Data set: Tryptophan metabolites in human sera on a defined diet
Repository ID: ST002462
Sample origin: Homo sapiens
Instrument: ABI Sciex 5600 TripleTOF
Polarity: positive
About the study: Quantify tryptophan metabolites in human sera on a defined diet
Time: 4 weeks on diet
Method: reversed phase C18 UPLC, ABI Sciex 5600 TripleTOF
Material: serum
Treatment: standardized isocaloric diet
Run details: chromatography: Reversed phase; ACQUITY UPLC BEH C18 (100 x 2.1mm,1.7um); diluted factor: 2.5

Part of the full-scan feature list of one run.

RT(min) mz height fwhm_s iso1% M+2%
17.02 496.388 8.9e1 30 - -
17.02 412.348 8.8e1 18 - -
17.02 100.964 8.4e1 28 - -
17.02 99.976 6.2e1 28 - -
17.02 115.973 4.8e1 18 - -
17.02 155.121 4.4e1 18 - -
17.06 352.358 3.5e2 18 - -
17.06 374.344 3.1e2 18 - -
17.06 353.363 1.6e2 18 - -
17.06 114.145 1.1e2 18 - -
17.06 223.190 1.0e2 28 - -
17.06 429.367 1.0e2 23 - -
17.06 309.238 8.1e1 11 - -
17.06 409.429 6.8e1 18 - -
17.10 481.307 1.7e2 28 - -
17.10 352.256 1.4e2 11 - -
17.10 378.869 1.1e2 28 - -
17.10 410.306 8.1e1 16 - -
17.10 121.038 7.3e1 23 - -
17.14 429.288 3.4e2 23 36 -
17.14 367.376 2.0e2 23 - -
17.14 309.312 2.0e2 14 - -
17.14 412.318 1.3e2 18 - -
17.14 389.306 1.3e2 14 - -
17.14 275.191 8.3e1 18 - -
17.14 434.347 5.5e1 14 - -
17.17 167.049 4.6e2 23 - -
17.17 280.192 3.8e2 30 - -
17.17 351.289 3.7e2 21 - -
17.17 291.299 1.6e2 16 - -
17.17 396.371 1.3e2 67 43 -
17.17 332.152 1.3e2 23 - -
17.17 393.875 1.2e2 14 - -
17.17 187.079 6.8e1 18 - -
17.17 178.176 6.7e1 28 - -
17.17 331.244 6.6e1 21 - -
17.17 193.141 6.5e1 37 - -
17.17 257.198 5.1e1 14 - -
17.21 344.328 4.5e2 18 - -
17.21 394.340 3.2e2 9 - -
17.21 217.126 2.9e2 92 - -
17.21 317.141 2.8e2 16 - -
17.21 357.840 2.3e2 12 - -
17.21 299.172 2.3e2 11 - -
17.21 300.176 2.2e2 32 - -
17.21 445.419 2.1e2 12 - -
17.21 377.343 1.9e2 16 - -
17.21 407.795 1.9e2 64 - -
17.21 239.113 1.8e2 7 - -
17.21 417.337 1.7e2 25 - -
17.21 270.309 1.6e2 30 - -
17.21 387.299 1.6e2 16 - -
17.21 293.169 1.5e2 9 - -
17.21 339.202 1.5e2 30 - -
17.21 301.178 1.4e2 25 - -
17.21 283.204 1.3e2 16 - -
17.21 241.277 1.2e2 74 - -
17.21 234.114 1.2e2 18 - -
17.21 420.366 1.2e2 21 - -
17.21 397.320 1.2e2 21 - -
17.21 373.317 1.1e2 18 - -
17.21 365.337 9.7e1 21 - -
17.21 475.346 9.4e1 11 - -
17.21 273.196 9.1e1 39 - -
17.21 223.137 8.6e1 18 - -
17.21 315.207 8.3e1 25 - -
17.21 211.190 7.9e1 12 - -
17.21 229.166 7.1e1 34 - -
17.21 194.136 7.0e1 18 - -
17.21 221.208 6.4e1 14 - -
17.21 471.392 4.7e1 9 - -
17.25 114.100 2.5e2 80 - -
17.25 126.971 1.0e2 28 - -
17.25 118.132 6.9e1 71 - -
17.25 326.413 6.6e1 48 - -
17.25 143.971 5.6e1 28 - -
17.29 487.409 1.8e2 23 - -
17.29 359.336 8.7e1 14 - -
17.29 395.408 8.2e1 14 - -
17.33 53.016 3.7e2 32 - -
17.33 52.021 3.3e2 32 - -
17.33 150.141 2.0e2 32 - -
17.33 312.329 1.0e2 16 - -
17.33 295.183 7.4e1 25 - -
17.33 97.961 5.1e1 23 - -
17.33 327.111 4.9e1 25 - -
17.37 354.375 4.0e2 18 - -
17.37 378.366 2.5e2 41 - -
17.37 433.380 2.0e2 16 - -
17.37 451.425 1.9e2 44 - -
17.37 491.422 1.7e2 39 - -
17.37 357.846 1.5e2 25 - -
17.37 239.262 1.4e2 16 - -
17.37 350.293 1.3e2 14 - -
17.37 465.405 1.3e2 21 - -
17.37 400.315 1.3e2 55 - -
17.37 442.353 1.3e2 55 - -
17.37 406.299 1.2e2 23 - -
17.37 391.823 1.2e2 48 - -
17.37 489.400 1.0e2 23 - -
17.37 336.163 9.9e1 16 - -
17.37 417.423 8.6e1 14 - -
17.37 328.299 6.1e1 11 - -
17.40 160.633 3.7e2 9 - -
17.40 311.327 2.3e2 32 - -
17.40 61.011 4.6e1 37 - -
17.40 97.072 4.2e1 18 - -
17.44 366.271 1.9e2 21 - -
17.48 427.290 3.0e2 14 - -
17.48 376.362 2.3e2 9 - -
17.48 123.127 9.4e1 16 - -
17.48 286.686 8.8e1 11 - -
17.52 495.385 3.4e2 7 - -
17.52 441.348 3.0e2 53 - -
17.52 240.257 2.6e2 14 - -
17.52 293.315 2.5e2 28 - -
17.52 399.389 2.5e2 14 - -
17.52 257.273 2.5e2 16 - -
17.52 156.153 2.4e2 7 - -
17.52 135.128 2.4e2 12 - -
17.52 149.145 2.0e2 9 - -
17.52 198.203 1.9e2 16 - -
17.52 342.818 1.8e2 39 - -
17.52 191.199 1.6e2 18 - -
17.52 184.187 1.5e2 14 - -
17.52 128.118 1.5e2 9 - -
17.52 165.180 1.4e2 11 - -
17.52 163.162 1.2e2 16 - -
17.52 151.163 1.2e2 11 - -
17.52 111.126 1.1e2 21 - -
17.52 181.174 9.6e1 14 - -
17.52 111.088 9.4e1 18 - -
17.52 185.173 8.1e1 23 - -
17.52 121.111 7.2e1 14 - -
17.56 255.258 6.2e2 12 - -
17.56 53.016 3.4e2 113 - -
17.56 52.020 3.2e2 25 - -
17.56 55.044 3.2e2 28 - -
17.56 279.262 2.5e2 28 - -
17.56 489.413 2.1e2 9 - -
17.60 337.204 5.7e2 9 - -
17.60 391.371 4.1e2 14 - -
17.60 108.089 3.6e2 30 - -
17.60 412.826 3.4e2 14 34 -
17.60 449.412 2.9e2 12 - -
17.60 405.376 2.7e2 76 - -
17.60 219.232 2.5e2 9 - -
17.60 408.296 2.0e2 14 53 -
17.60 433.411 1.7e2 18 - -
17.60 239.114 1.6e2 18 - -
17.60 371.857 1.5e2 12 - -
17.60 167.085 1.4e2 64 - -
17.60 406.294 1.3e2 9 - -
17.60 392.383 1.3e2 28 - -
17.60 475.394 1.3e2 18 - -
17.60 226.204 1.3e2 12 - -
17.60 285.154 1.3e2 25 - -
17.60 295.185 1.1e2 16 - -
17.60 341.345 9.8e1 51 - -
17.60 126.971 9.0e1 34 - -
17.60 311.181 8.8e1 34 - -
17.60 445.418 8.4e1 37 - -
17.60 220.203 7.4e1 18 - -
17.60 158.976 6.7e1 37 - -
17.60 150.041 6.5e1 21 - -
17.60 179.123 5.3e1 53 - -
17.63 339.200 1.8e2 34 - -
17.63 371.142 1.5e2 30 - -
17.63 54.036 1.5e2 21 - -
17.63 487.416 1.4e2 51 - -
17.63 94.072 6.9e1 71 - -
17.67 407.394 1.1e2 21 - -
17.67 375.331 5.7e1 12 - -
17.67 309.240 4.5e1 18 - -
17.71 390.814 2.5e2 30 - -
17.71 425.833 8.8e1 23 - -
17.71 315.210 8.8e1 39 - -
17.71 393.875 7.6e1 28 - -
17.71 103.963 6.4e1 44 - -
17.71 405.874 5.3e1 30 - -
17.71 115.973 5.0e1 55 - -
17.75 313.308 3.4e2 11 - -
17.75 331.319 1.7e2 14 - -
17.75 429.368 1.2e2 25 - -
17.75 435.391 1.2e2 9 - -
17.75 351.341 1.1e2 18 - -
17.75 423.818 1.0e2 14 - -
17.75 386.377 9.7e1 16 - -
17.75 437.388 9.4e1 21 - -
17.75 416.821 7.2e1 25 - -
17.79 160.632 1.4e2 16 - -
17.79 297.271 8.6e1 16 - -
17.79 251.151 8.0e1 25 - -
17.79 242.309 7.3e1 78 - -
17.79 185.131 7.0e1 30 - -
17.79 193.141 4.5e1 55 - -
17.83 281.421 4.2e2 16 - -
17.83 379.362 2.3e2 23 - -
17.83 405.882 1.2e2 21 - -
17.83 406.386 1.1e2 18 - -
